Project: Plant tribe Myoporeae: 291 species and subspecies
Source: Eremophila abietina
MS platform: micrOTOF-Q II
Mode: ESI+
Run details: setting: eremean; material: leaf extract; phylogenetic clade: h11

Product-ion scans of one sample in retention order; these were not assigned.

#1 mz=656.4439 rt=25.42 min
(257.223, 100%)

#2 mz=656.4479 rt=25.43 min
(351.260, 10%) (401.251, 14%) (656.456, 100%)

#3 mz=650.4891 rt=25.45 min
(269.191, 5%) (287.194, 6%) (297.184, 11%) (301.214, 5%) (315.199, 14%) (329.210, 33%) (347.223, 100%) (348.227, 19%) (361.229, 5%) (379.247, 56%) (380.241, 14%)

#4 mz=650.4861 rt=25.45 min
(287.201, 9%) (297.186, 9%) (301.215, 10%) (315.196, 13%) (329.209, 27%) (330.215, 5%) (347.220, 100%) (348.222, 25%) (361.226, 6%) (379.246, 38%) (380.244, 13%)

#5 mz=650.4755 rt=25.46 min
(241.191, 7%) (269.195, 4%) (287.195, 6%) (297.180, 10%) (298.188, 6%) (301.214, 12%) (315.193, 15%) (315.255, 5%) (316.200, 4%) (319.223, 5%) (329.210, 20%) (330.216, 6%) (347.222, 100%) (348.222, 33%) (361.236, 6%) (379.244, 39%) (380.249, 13%)

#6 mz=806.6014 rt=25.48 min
(107.109, 5%) (135.115, 12%) (153.127, 31%) (347.216, 16%) (365.237, 9%) (383.238, 6%) (499.316, 8%) (499.358, 12%) (501.327, 7%) (517.348, 100%) (518.349, 24%) (519.422, 6%) (535.365, 16%) (536.443, 6%) (678.107, 6%) (680.442, 7%) (771.549, 14%) (771.583, 13%) (772.591, 12%) (773.614, 7%)

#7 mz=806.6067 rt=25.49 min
(135.116, 12%) (153.127, 46%) (211.118, 6%) (265.170, 9%) (347.224, 18%) (349.222, 9%) (351.222, 6%) (365.235, 17%) (439.399, 5%) (499.340, 15%) (500.335, 9%) (500.418, 7%) (501.356, 9%) (517.348, 100%) (518.349, 29%) (535.348, 11%) (535.414, 8%) (536.365, 13%) (771.577, 29%) (772.575, 14%)

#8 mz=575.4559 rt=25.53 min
(81.067, 5%) (93.073, 5%) (95.086, 8%) (107.086, 5%) (121.102, 8%) (123.117, 15%) (136.117, 5%) (140.107, 5%) (149.093, 6%) (159.111, 6%) (161.126, 6%) (163.148, 7%) (177.162, 6%) (201.177, 6%) (221.159, 6%) (243.200, 6%) (257.218, 6%) (267.217, 9%) (268.214, 5%) (275.238, 5%) (285.220, 23%) (286.221, 7%) (303.231, 100%) (304.230, 11%) (321.240, 37%) (322.242, 6%) (339.255, 14%) (557.487, 5%)

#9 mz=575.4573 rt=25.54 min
(81.082, 8%) (95.086, 9%) (96.087, 5%) (97.065, 6%) (107.082, 9%) (109.101, 11%) (121.099, 6%) (123.118, 28%) (137.098, 5%) (147.114, 11%) (149.131, 7%) (159.114, 7%) (201.166, 5%) (221.150, 12%) (225.155, 4%) (227.192, 5%) (247.164, 7%) (257.224, 14%) (267.207, 26%) (268.222, 5%) (275.236, 11%) (285.217, 25%) (303.233, 100%) (304.241, 16%) (321.240, 36%) (321.329, 8%) (322.240, 10%) (339.251, 16%)

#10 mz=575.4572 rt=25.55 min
(81.069, 6%) (95.084, 15%) (107.084, 5%) (109.100, 8%) (123.118, 16%) (133.101, 7%) (135.119, 7%) (147.118, 5%) (159.118, 6%) (163.147, 5%) (173.128, 6%) (215.140, 4%) (221.149, 7%) (247.167, 6%) (257.222, 9%) (267.202, 10%) (275.234, 7%) (285.222, 15%) (303.231, 100%) (304.233, 25%) (321.239, 35%) (322.252, 7%) (339.250, 11%)

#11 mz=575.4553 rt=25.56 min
(81.067, 9%) (83.087, 6%) (95.085, 11%) (97.102, 6%) (107.087, 5%) (109.098, 10%) (121.104, 8%) (123.116, 29%) (135.116, 8%) (137.132, 6%) (147.117, 12%) (149.132, 7%) (159.114, 5%) (163.149, 6%) (173.132, 7%) (175.154, 6%) (187.150, 6%) (203.173, 5%) (233.153, 11%) (257.223, 6%) (267.210, 16%) (275.238, 10%) (285.220, 19%) (303.230, 100%) (304.235, 24%) (321.245, 40%) (322.247, 6%) (339.252, 12%)

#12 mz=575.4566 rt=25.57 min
(81.070, 8%) (95.087, 7%) (107.088, 5%) (109.103, 8%) (121.102, 6%) (123.116, 27%) (133.101, 7%) (135.116, 13%) (137.099, 6%) (147.116, 8%) (149.096, 5%) (149.133, 6%) (161.133, 10%) (177.163, 6%) (179.139, 8%) (221.160, 7%) (233.151, 10%) (257.222, 8%) (267.205, 15%) (268.218, 8%) (275.233, 8%) (285.224, 19%) (286.227, 6%) (303.229, 100%) (304.230, 32%) (321.240, 57%) (322.244, 10%) (339.256, 12%)

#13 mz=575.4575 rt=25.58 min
(69.069, 7%) (81.070, 8%) (93.069, 6%) (95.085, 5%) (109.101, 6%) (121.098, 6%) (123.117, 15%) (125.096, 6%) (133.103, 9%) (145.098, 8%) (147.120, 8%) (149.127, 5%) (161.132, 6%) (163.112, 7%) (163.150, 9%) (173.132, 6%) (187.144, 7%) (207.142, 7%) (221.158, 7%) (247.175, 5%) (257.226, 7%) (267.210, 19%) (285.220, 27%) (303.231, 100%) (304.232, 31%) (321.241, 35%) (322.240, 13%) (339.253, 10%)

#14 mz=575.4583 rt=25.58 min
(93.070, 4%) (95.087, 7%) (109.100, 9%) (121.099, 5%) (123.115, 22%) (133.095, 6%) (135.119, 6%) (149.130, 6%) (173.129, 4%) (175.145, 8%) (191.165, 4%) (201.165, 5%) (221.152, 5%) (233.153, 6%) (257.224, 7%) (267.207, 15%) (285.220, 18%) (286.219, 7%) (303.230, 100%) (304.236, 16%) (321.241, 37%) (322.252, 8%) (339.257, 10%) (340.254, 5%)

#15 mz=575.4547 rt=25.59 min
(95.084, 9%) (107.085, 5%) (109.099, 5%) (121.098, 8%) (123.115, 24%) (124.119, 5%) (135.116, 5%) (145.099, 7%) (149.135, 9%) (177.162, 6%) (181.117, 6%) (201.173, 7%) (215.142, 5%) (221.153, 9%) (225.156, 6%) (247.167, 8%) (257.223, 8%) (261.173, 5%) (267.206, 9%) (275.234, 6%) (285.223, 21%) (286.224, 6%) (303.229, 100%) (304.234, 28%) (321.243, 45%) (322.253, 7%) (339.254, 8%) (557.484, 5%)

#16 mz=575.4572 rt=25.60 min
(81.068, 7%) (95.084, 6%) (107.083, 16%) (109.098, 9%) (123.115, 30%) (131.095, 6%) (133.104, 7%) (135.113, 9%) (147.116, 12%) (149.134, 8%) (159.113, 6%) (175.145, 6%) (177.160, 7%) (185.125, 7%) (215.204, 7%) (221.149, 12%) (233.148, 9%) (257.222, 9%) (267.207, 14%) (275.238, 11%) (285.220, 14%) (286.225, 7%) (303.231, 100%) (304.233, 14%) (321.240, 28%) (322.250, 13%) (339.255, 8%) (557.471, 10%)

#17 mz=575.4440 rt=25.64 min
(71.097, 6%) (95.084, 9%) (107.083, 6%) (121.103, 6%) (123.116, 22%) (135.116, 7%) (137.135, 6%) (151.113, 7%) (161.130, 11%) (175.153, 8%) (187.143, 9%) (189.157, 8%) (199.147, 6%) (201.163, 6%) (221.150, 10%) (233.157, 8%) (247.183, 8%) (255.203, 6%) (267.210, 16%) (275.236, 11%) (285.222, 24%) (286.229, 10%) (303.230, 100%) (304.231, 31%) (321.239, 54%) (322.248, 8%) (339.248, 21%) (557.459, 9%)

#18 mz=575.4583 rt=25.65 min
(81.068, 5%) (83.085, 5%) (95.084, 11%) (107.087, 7%) (109.102, 8%) (121.101, 7%) (123.114, 22%) (135.114, 6%) (145.099, 5%) (147.120, 6%) (154.131, 4%) (159.118, 6%) (161.130, 5%) (163.149, 5%) (173.130, 4%) (197.139, 5%) (225.161, 5%) (235.179, 6%) (257.224, 10%) (267.214, 14%) (275.240, 5%) (285.218, 16%) (286.224, 7%) (303.229, 100%) (304.240, 16%) (321.242, 33%) (322.244, 13%) (339.250, 7%)

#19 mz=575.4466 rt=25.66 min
(81.069, 6%) (95.085, 10%) (107.086, 9%) (109.100, 9%) (119.088, 6%) (121.098, 10%) (123.116, 27%) (135.115, 7%) (137.134, 7%) (149.130, 7%) (161.130, 5%) (163.142, 8%) (175.152, 9%) (215.180, 5%) (221.147, 9%) (233.151, 6%) (247.168, 7%) (257.220, 9%) (267.208, 13%) (275.246, 6%) (285.219, 15%) (291.223, 6%) (303.232, 100%) (304.233, 18%) (305.244, 5%) (321.243, 43%) (322.252, 7%) (339.249, 16%)

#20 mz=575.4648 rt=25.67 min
(81.070, 5%) (95.089, 6%) (107.085, 8%) (109.100, 9%) (121.100, 8%) (123.114, 23%) (133.100, 5%) (135.120, 6%) (149.130, 5%) (161.132, 6%) (163.145, 5%) (171.119, 5%) (177.162, 5%) (187.143, 6%) (221.149, 7%) (225.166, 5%) (247.165, 6%) (251.164, 4%) (257.222, 12%) (267.205, 15%) (275.238, 6%) (285.220, 33%) (286.220, 6%) (303.233, 100%) (304.236, 28%) (321.241, 34%) (322.247, 8%) (339.255, 13%)

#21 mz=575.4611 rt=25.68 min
(95.084, 9%) (107.085, 5%) (109.100, 8%) (121.097, 9%) (123.117, 20%) (133.100, 9%) (135.116, 11%) (147.118, 6%) (149.130, 5%) (161.132, 5%) (163.147, 8%) (175.145, 6%) (189.156, 5%) (221.151, 4%) (225.161, 4%) (233.152, 6%) (235.189, 5%) (247.162, 6%) (257.223, 9%) (267.222, 6%) (275.231, 11%) (285.222, 15%) (303.231, 100%) (304.232, 15%) (304.285, 6%) (321.241, 39%) (322.243, 12%) (339.249, 6%)

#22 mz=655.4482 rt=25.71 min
(401.230, 100%) (402.231, 26%) (403.252, 4%) (515.970, 4%) (655.445, 24%)

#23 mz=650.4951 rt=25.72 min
(123.109, 4%) (269.189, 5%) (287.200, 4%) (297.182, 8%) (315.189, 10%) (321.203, 5%) (329.207, 7%) (347.222, 100%) (348.220, 20%) (379.248, 8%) (379.317, 7%) (380.242, 5%) (416.257, 6%)

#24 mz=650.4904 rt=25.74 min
(149.129, 4%) (225.174, 4%) (269.184, 9%) (293.223, 4%) (298.175, 5%) (301.210, 8%) (315.200, 8%) (316.192, 5%) (329.201, 6%) (330.216, 5%) (347.222, 100%) (348.220, 24%) (349.247, 6%) (379.243, 22%)

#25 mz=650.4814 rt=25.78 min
(287.206, 4%) (301.217, 7%) (315.191, 9%) (329.211, 16%) (330.214, 4%) (347.222, 100%) (348.227, 21%) (379.246, 23%) (380.252, 6%) (381.280, 4%) (650.486, 6%)

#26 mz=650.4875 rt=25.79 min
(135.117, 4%) (301.213, 5%) (315.192, 6%) (329.214, 10%) (347.222, 100%) (348.229, 18%) (379.243, 18%) (380.254, 8%)

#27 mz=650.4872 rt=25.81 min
(315.198, 7%) (329.214, 14%) (347.221, 100%) (348.224, 19%) (379.248, 16%)

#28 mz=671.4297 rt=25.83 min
(149.132, 6%) (229.950, 5%) (231.196, 6%) (271.285, 6%) (289.253, 9%) (331.227, 5%) (349.231, 7%) (417.220, 100%) (418.231, 10%) (655.491, 8%) (671.428, 22%)

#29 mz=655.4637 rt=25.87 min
(197.138, 8%) (253.202, 6%) (254.185, 5%) (261.177, 5%) (289.247, 21%) (299.189, 6%) (303.229, 5%) (331.225, 9%) (349.232, 7%) (350.244, 6%) (401.227, 100%) (402.231, 16%)

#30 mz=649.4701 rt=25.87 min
(135.115, 4%) (195.095, 4%) (287.195, 6%) (297.190, 6%) (315.189, 21%) (329.209, 19%) (330.213, 7%) (347.220, 100%) (348.227, 22%) (379.241, 26%) (380.256, 5%)

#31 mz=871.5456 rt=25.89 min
(593.260, 88%) (593.320, 100%)

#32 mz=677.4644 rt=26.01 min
(101.069, 7%) (104.077, 6%) (329.222, 5%) (663.435, 13%) (677.470, 100%)

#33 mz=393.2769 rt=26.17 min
(293.198, 6%) (331.155, 5%) (376.259, 100%) (377.261, 26%)

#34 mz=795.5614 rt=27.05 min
(307.089, 6%) (795.572, 100%)

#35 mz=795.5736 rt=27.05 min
(795.570, 100%)

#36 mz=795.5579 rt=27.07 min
(795.576, 100%)

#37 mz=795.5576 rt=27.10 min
(795.574, 100%)
